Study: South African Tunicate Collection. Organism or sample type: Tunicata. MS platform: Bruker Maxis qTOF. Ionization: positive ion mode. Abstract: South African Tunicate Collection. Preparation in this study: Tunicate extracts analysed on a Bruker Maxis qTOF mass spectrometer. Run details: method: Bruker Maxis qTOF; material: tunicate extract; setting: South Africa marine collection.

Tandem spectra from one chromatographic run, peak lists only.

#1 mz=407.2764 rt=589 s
masses = [136.079,152.055,157.103,169.095,179.108,183.026,183.116,184.074,229.163,250.171,254.170,295.149,297.164,359.175,371.246,389.324,391.336,407.276]
heights = [4,3,3,3,4,9,4,7,3,3,3,13,3,4,4,5,12,100]

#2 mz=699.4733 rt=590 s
masses = [184.075,277.150,288.155,333.167,337.107,339.288,352.173,370.205,389.245,447.298,476.355,505.323,563.493,621.413,625.418,696.997,697.506,699.474]
heights = [29,8,7,6,12,6,10,9,6,7,12,7,7,6,7,21,17,100]

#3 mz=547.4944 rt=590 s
masses = [131.089,136.103,177.086,184.072,256.191,332.307,367.315,371.337,399.279,435.359,450.441,477.421,527.524,532.366,544.363,545.406,545.481,547.498]
heights = [6,8,13,9,5,5,6,8,5,5,4,9,8,5,11,7,19,100]

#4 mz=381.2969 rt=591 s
masses = [110.103,115.036,125.098,147.118,149.107,152.056,184.073,185.073,198.039,255.185,282.276,285.294,363.262,363.305,364.309,364.400,374.308,381.299]
heights = [5,6,5,4,5,7,15,6,5,5,10,5,5,8,5,14,7,100]

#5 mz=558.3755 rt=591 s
masses = [177.087,199.147,212.236,257.188,296.138,329.303,333.324,446.249,447.243,448.261,512.394,513.392,539.531,540.478,555.309,555.528,556.459,558.374]
heights = [11,11,10,12,12,11,14,15,13,12,15,13,15,12,11,13,15,100]

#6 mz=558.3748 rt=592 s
masses = [157.103,179.143,184.072,203.073,322.239,333.326,335.119,378.303,446.248,448.265,512.384,514.401,539.530,540.482,540.525,556.458,556.517,558.375]
heights = [7,6,5,7,6,13,5,7,8,7,10,8,6,5,8,12,5,100]

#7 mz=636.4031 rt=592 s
masses = [175.075,184.077,205.086,219.171,233.088,238.161,251.091,320.152,335.167,336.183,551.385,575.358,603.477,632.399,633.464,634.414,634.491,636.394]
heights = [29,36,29,25,26,36,66,54,35,28,30,27,32,27,29,33,26,100]

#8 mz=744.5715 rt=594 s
masses = [107.086,134.104,152.059,184.074,185.076,187.114,382.299,385.233,386.229,388.215,533.836,562.477,574.334,600.370,741.581,742.448,742.577,744.569]
heights = [4,4,4,100,6,4,7,18,6,4,4,5,5,4,4,5,4,20]

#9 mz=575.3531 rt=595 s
masses = [105.070,124.083,184.075,205.083,251.090,403.212,404.214,462.278,463.229,464.233,515.309,515.346,536.382,556.431,558.520,572.455,573.425,575.356]
heights = [11,12,12,14,12,20,11,11,13,11,11,13,14,13,19,28,38,100]

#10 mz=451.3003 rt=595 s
masses = [109.100,120.083,165.053,255.177,259.255,263.719,267.124,407.286,412.793,413.267,422.274,431.297,434.847,448.822,449.292,451.303]
heights = [9,6,7,5,8,7,7,5,7,8,7,10,5,6,37,100]

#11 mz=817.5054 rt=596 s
masses = [125.004,184.074,185.075,241.135,251.129,402.339,480.333,598.333,600.870,644.339,645.367,754.501,756.469,757.458,757.496,802.524,814.579,817.510]
heights = [13,100,9,7,7,7,8,8,7,10,8,7,12,7,11,10,8,54]

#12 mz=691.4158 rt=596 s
masses = [149.059,157.101,169.099,184.072,280.129,333.171,407.216,408.236,430.182,502.245,549.486,550.497,558.316,613.583,630.451,673.529,689.499,691.417]
heights = [2,2,2,4,2,3,2,2,2,2,3,3,2,2,2,2,2,100]

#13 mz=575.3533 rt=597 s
masses = [147.118,177.090,184.077,219.112,233.082,251.092,303.251,403.201,404.209,463.234,536.385,549.900,556.459,559.507,572.387,573.433,573.516,575.355]
heights = [7,7,10,7,7,21,7,8,7,18,7,6,8,7,11,30,12,100]

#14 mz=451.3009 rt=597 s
masses = [135.029,135.114,152.057,267.126,283.701,322.734,323.245,434.347,439.326,439.889,441.347,449.287,449.397,451.302]
heights = [7,8,13,9,7,7,7,6,8,8,7,27,10,100]

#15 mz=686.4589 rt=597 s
masses = [149.058,184.074,205.120,219.175,225.129,279.125,280.125,297.139,335.184,381.295,445.185,446.196,501.252,502.240,549.327,549.498,557.311,686.463]
heights = [23,23,21,23,14,99,18,16,28,14,42,14,32,18,15,24,33,100]

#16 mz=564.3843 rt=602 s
masses = [184.071,191.088,212.130,219.053,240.124,258.133,280.114,291.152,370.258,371.262,392.239,482.381,504.369,505.368,561.511,562.436,562.516,564.387]
heights = [4,4,4,4,6,18,7,4,8,5,8,4,5,4,9,4,6,100]

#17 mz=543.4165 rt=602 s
masses = [156.065,161.059,179.071,183.064,184.071,185.083,197.081,207.065,225.076,258.134,281.136,328.213,355.210,370.258,467.332,482.384,483.388,543.422]
heights = [30,23,27,20,15,14,20,25,51,48,22,15,38,39,19,100,33,61]

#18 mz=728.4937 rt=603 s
masses = [184.073,185.077,244.171,305.103,311.106,668.458,669.445,670.424,671.459,672.458,673.399,709.514,725.491,725.571,726.017,726.525,726.596,728.493]
heights = [60,8,10,8,8,10,8,10,16,8,8,8,9,9,14,32,10,100]

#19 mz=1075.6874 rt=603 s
masses = [225.076,281.139,376.321,437.211,489.316,544.360,546.373,547.376,547.513,549.339,550.341,550.408,551.353,552.358,553.355,554.491,632.420,635.365]
heights = [4,2,2,3,5,2,6,4,2,100,29,2,43,12,2,2,2,2]

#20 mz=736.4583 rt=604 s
masses = [184.074,210.085,235.061,253.071,271.081,339.289,370.188,383.202,482.313,483.312,495.318,542.336,594.430,597.500,654.457,733.486,734.565,736.463]
heights = [78,14,26,38,25,16,30,21,33,21,16,20,28,16,25,21,17,100]

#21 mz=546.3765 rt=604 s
masses = [161.060,165.056,167.069,179.070,185.082,197.082,207.065,225.077,226.078,245.101,281.136,355.212,377.193,489.319,543.419,544.361,544.423,546.376]
heights = [40,23,20,41,36,20,67,71,24,27,42,24,30,23,32,21,28,100]

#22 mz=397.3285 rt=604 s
masses = [107.082,131.084,157.084,173.132,183.126,184.074,213.164,251.182,253.196,255.217,270.123,283.198,322.318,358.310,374.918,379.329,395.330,397.331]
heights = [10,8,6,8,9,12,7,8,8,7,7,7,7,12,7,9,10,100]

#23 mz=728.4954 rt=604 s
masses = [175.127,184.074,185.078,259.166,311.116,447.297,537.351,566.473,671.461,672.464,709.512,724.485,724.557,725.557,726.012,726.522,726.561,728.496]
heights = [9,72,8,9,26,9,13,15,11,10,9,8,10,11,9,18,9,100]

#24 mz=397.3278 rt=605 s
masses = [134.099,145.098,147.119,152.057,161.129,183.123,184.074,251.172,269.138,279.213,314.249,356.295,358.307,377.312,379.337,395.328,395.817,397.329]
heights = [6,6,5,7,6,6,13,5,5,6,5,6,8,9,7,18,5,100]

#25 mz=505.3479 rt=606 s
masses = [131.086,152.059,157.099,184.078,279.090,360.266,393.225,400.283,414.260,415.830,435.175,485.337,499.843,503.327,505.347]
heights = [5,8,10,10,7,8,11,6,6,6,7,6,6,10,100]

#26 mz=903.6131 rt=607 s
masses = [184.076,351.176,352.185,463.304,464.306,465.313,466.319,591.387,783.515]
heights = [4,2,1,100,28,11,1,1,1]

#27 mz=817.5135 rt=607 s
masses = [184.074,185.076,196.073,326.173,354.168,372.179,463.308,505.349,506.347,638.611,657.615,700.393,756.460,757.481,758.492,796.609,815.623,817.510]
heights = [100,14,9,12,8,10,13,24,10,10,9,10,11,12,13,8,21,64]

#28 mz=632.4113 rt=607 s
masses = [184.074,211.098,262.144,266.138,290.139,291.142,458.257,460.266,516.334,517.327,520.278,571.387,572.393,576.362,629.423,630.397,630.524,632.411]
heights = [15,13,17,11,10,8,11,12,14,8,11,8,26,8,11,47,8,100]

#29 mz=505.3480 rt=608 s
masses = [131.090,140.050,147.101,185.107,279.080,281.103,281.230,296.254,384.069,391.216,393.224,394.228,444.087,469.352,496.366,503.331,503.456,505.351]
heights = [5,4,4,4,8,4,4,3,4,4,12,6,4,4,4,20,3,100]

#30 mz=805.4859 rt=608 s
masses = [124.999,163.111,184.074,267.122,415.176,463.305,471.238,472.244,527.302,528.305,563.220,581.235,637.298,638.308,675.355,693.358,749.426,805.476]
heights = [11,14,100,8,33,14,28,15,38,14,10,12,15,10,17,11,13,9]

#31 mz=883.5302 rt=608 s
masses = [181.052,184.075,197.134,267.128,400.335,441.247,441.368,442.373,463.307,465.313,505.347,620.281,867.590,879.564,880.593,881.632,881.709,883.533]
heights = [3,12,3,3,3,4,8,3,6,3,2,3,3,2,6,4,3,100]

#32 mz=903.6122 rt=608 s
masses = [153.198,157.107,184.072,273.164,351.177,398.257,463.180,463.304,464.306,465.135,465.315,466.321,591.381,617.402,842.501,900.512,900.612,901.578]
heights = [2,2,11,2,4,2,3,100,24,2,15,8,3,2,2,2,2,3]

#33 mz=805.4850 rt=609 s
masses = [149.062,163.112,184.074,185.075,415.174,416.179,463.300,471.241,472.240,473.250,527.302,528.300,637.304,675.349,693.369,694.372,731.413,805.480]
heights = [5,14,100,7,13,8,7,18,4,5,23,6,14,6,6,6,5,6]

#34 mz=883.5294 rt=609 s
masses = [184.072,185.079,370.203,414.246,441.374,442.375,443.378,501.314,506.346,567.444,625.503,661.405,863.576,879.579,881.544,881.589,881.621,883.532]
heights = [28,5,4,4,20,8,4,4,4,4,5,5,5,5,6,5,6,100]

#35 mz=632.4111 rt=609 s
masses = [216.108,237.141,246.144,248.131,266.141,293.172,349.331,357.071,399.341,460.267,461.282,492.337,570.370,572.391,573.401,629.427,630.394,632.413]
heights = [6,7,5,17,14,20,8,7,6,10,7,6,10,9,6,7,24,100]

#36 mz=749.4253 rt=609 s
masses = [125.000,168.077,184.074,185.079,379.228,385.240,392.286,415.175,421.237,463.297,527.301,690.422,745.492,745.581,746.500,746.607,747.515,747.611]
heights = [4,4,100,9,3,3,3,3,4,3,5,3,8,3,10,6,10,5]

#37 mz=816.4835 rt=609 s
masses = [184.074,286.182,326.171,327.174,332.185,344.182,354.174,355.175,372.180,390.188,505.347,756.465,757.482,758.489,812.573,813.534,814.544,816.486]
heights = [73,9,11,12,10,15,15,8,19,21,19,30,20,9,9,9,12,100]

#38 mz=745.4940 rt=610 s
masses = [184.074,249.157,277.153,323.108,379.173,379.224,439.244,491.347,551.371,573.354,685.479,741.512,741.578,742.519,742.577,743.491,743.572,745.495]
heights = [100,6,12,7,6,12,8,9,16,9,11,12,11,10,8,8,10,79]

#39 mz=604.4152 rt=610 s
masses = [131.085,184.073,317.178,344.220,345.182,391.214,392.236,474.364,475.347,492.295,503.335,547.399,565.503,568.541,586.513,601.518,602.508,604.417]
heights = [16,8,9,11,8,16,12,15,9,11,14,8,18,9,9,19,22,100]

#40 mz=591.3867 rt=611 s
masses = [149.049,177.095,183.118,187.112,223.114,332.319,334.251,366.147,449.394,478.281,479.266,480.263,573.497,588.487,589.375,589.416,589.513,591.387]
heights = [8,8,8,8,6,8,6,10,6,14,11,8,7,22,7,12,23,100]

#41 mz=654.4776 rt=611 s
masses = [189.093,205.085,207.102,233.081,235.099,246.149,251.095,261.077,279.087,297.095,353.160,442.279,444.266,627.470,628.476,651.410,652.523,654.482]
heights = [18,30,42,58,38,20,20,28,67,77,66,24,20,38,25,36,21,100]

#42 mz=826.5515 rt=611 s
masses = [146.982,184.073,185.078,334.205,342.170,360.191,388.171,406.181,416.292,423.203,462.249,542.321,771.512,799.548,800.550,823.503,824.654,826.556]
heights = [9,100,9,9,7,8,12,10,10,12,13,8,13,8,10,7,11,45]

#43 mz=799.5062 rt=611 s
masses = [152.057,163.148,184.074,185.075,187.117,277.101,300.285,341.212,421.258,422.269,460.261,462.330,478.239,516.326,640.626,778.538,796.591,799.506]
heights = [10,7,100,15,9,7,7,7,7,8,7,7,7,8,11,8,15,28]

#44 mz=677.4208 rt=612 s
masses = [184.076,235.098,279.085,297.092,305.102,311.282,320.147,393.151,505.281,506.281,561.338,562.335,565.299,617.409,618.405,674.459,675.465,677.423]
heights = [25,7,7,4,4,4,4,9,15,4,5,7,4,8,5,12,12,100]

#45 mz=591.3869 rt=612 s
masses = [121.100,131.081,147.115,177.086,184.070,185.127,279.094,366.151,478.274,479.265,546.469,570.555,588.389,588.472,588.542,589.395,589.506,591.389]
heights = [6,8,8,5,10,5,6,6,19,7,5,9,5,15,10,8,18,100]

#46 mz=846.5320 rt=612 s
masses = [184.073,296.164,303.119,419.280,560.396,600.427,617.335,656.391,674.379,677.353,786.514,788.505,789.476,843.533,843.644,844.528,844.597,846.534]
heights = [100,9,14,9,14,9,14,9,12,14,21,10,13,23,9,19,13,88]

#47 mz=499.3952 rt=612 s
masses = [184.074,201.117,237.116,301.263,331.310,353.231,425.276,471.824,481.365,497.347,499.397]
heights = [6,4,6,5,4,5,6,5,4,4,100]

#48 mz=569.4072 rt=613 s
masses = [135.049,144.067,153.054,163.076,181.051,181.083,182.052,184.073,207.066,235.061,253.071,254.074,294.205,309.135,327.143,328.148,438.283,439.270]
heights = [13,12,11,30,25,13,16,12,39,31,100,17,16,63,50,14,23,14]

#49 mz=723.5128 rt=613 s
masses = [184.074,185.081,190.124,272.161,277.155,295.172,300.158,346.168,366.193,379.223,380.224,420.239,421.233,463.316,551.365,663.490,664.507,721.587]
heights = [100,11,15,12,36,12,13,23,14,18,13,13,14,13,25,38,25,25]

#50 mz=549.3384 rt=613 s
masses = [135.076,147.044,165.052,183.063,184.071,205.121,222.113,248.124,266.142,293.172,295.186,350.196,533.474,546.374,546.488,547.379,547.498,549.339]
heights = [11,12,13,23,14,12,24,11,14,23,10,10,10,84,14,68,50,100]

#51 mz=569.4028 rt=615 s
masses = [135.081,153.054,161.060,163.076,179.070,181.050,181.085,207.065,208.069,209.081,223.095,235.061,253.072,254.075,271.082,309.136,327.144,328.146]
heights = [9,7,21,21,10,41,9,37,8,11,12,32,100,21,17,23,32,9]

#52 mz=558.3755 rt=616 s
masses = [181.123,184.073,197.082,208.133,236.128,257.105,276.121,334.130,336.142,366.263,388.251,446.252,447.249,448.264,449.263,514.402,556.508,558.378]
heights = [7,3,4,3,8,3,3,4,6,3,3,14,4,8,4,3,5,100]

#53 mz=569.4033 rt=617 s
masses = [135.081,153.054,161.061,163.077,179.070,181.051,181.086,205.088,207.066,209.080,223.098,235.060,253.072,254.074,271.084,309.133,327.144,328.147]
heights = [12,7,15,20,8,39,7,7,28,10,14,31,100,14,10,35,30,8]

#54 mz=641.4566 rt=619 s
masses = [189.129,216.139,234.151,253.142,262.145,278.141,280.154,281.155,298.166,340.175,414.259,452.296,474.283,477.315,478.320,586.406,639.430,641.449]
heights = [22,30,31,24,41,21,72,24,21,26,28,29,37,59,27,33,21,100]

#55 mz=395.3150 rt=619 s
masses = [107.050,125.060,126.063,132.066,135.044,140.140,153.054,154.055,171.066,172.068,189.077,208.134,295.246,311.213,336.326,338.338,379.387,393.311]
heights = [7,26,12,5,23,6,100,11,76,15,7,6,7,6,8,6,6,7]

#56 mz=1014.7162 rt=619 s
masses = [197.081,236.128,254.140,448.265,477.319,478.321,479.325,498.355,500.370,501.374,558.376,559.380,560.393,561.395,562.398,563.356,564.359,565.368]
heights = [2,2,1,1,16,6,2,1,3,1,18,8,100,30,7,18,6,2]

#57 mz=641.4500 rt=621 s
masses = [216.137,232.133,234.151,280.152,340.175,364.265,412.244,423.286,424.286,469.301,472.256,477.319,478.322,578.465,586.407,638.483,639.497,641.450]
heights = [18,13,14,23,16,18,14,14,14,15,15,41,31,28,15,26,16,100]

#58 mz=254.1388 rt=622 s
masses = [97.102,107.087,111.115,126.138,139.151,153.087,157.155,161.098,163.116,171.102,184.107,185.189,190.124,235.102,236.125,251.243,252.235,254.137]
heights = [46,42,66,40,34,33,45,50,32,46,41,35,35,54,48,31,100,46]

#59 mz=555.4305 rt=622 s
masses = [162.131,163.112,190.125,216.099,218.119,234.115,236.129,237.131,239.093,252.123,254.139,279.160,366.262,367.265,391.282,392.281,448.267,500.374]
heights = [14,19,28,13,15,12,100,17,13,29,73,14,55,16,28,17,12,14]

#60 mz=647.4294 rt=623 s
masses = [214.120,216.139,234.148,262.144,278.142,280.155,322.164,361.210,414.261,472.269,474.284,534.304,584.396,586.404,644.416,645.421,645.544,647.426]
heights = [16,17,17,28,15,19,15,30,17,18,14,16,21,32,100,82,18,94]
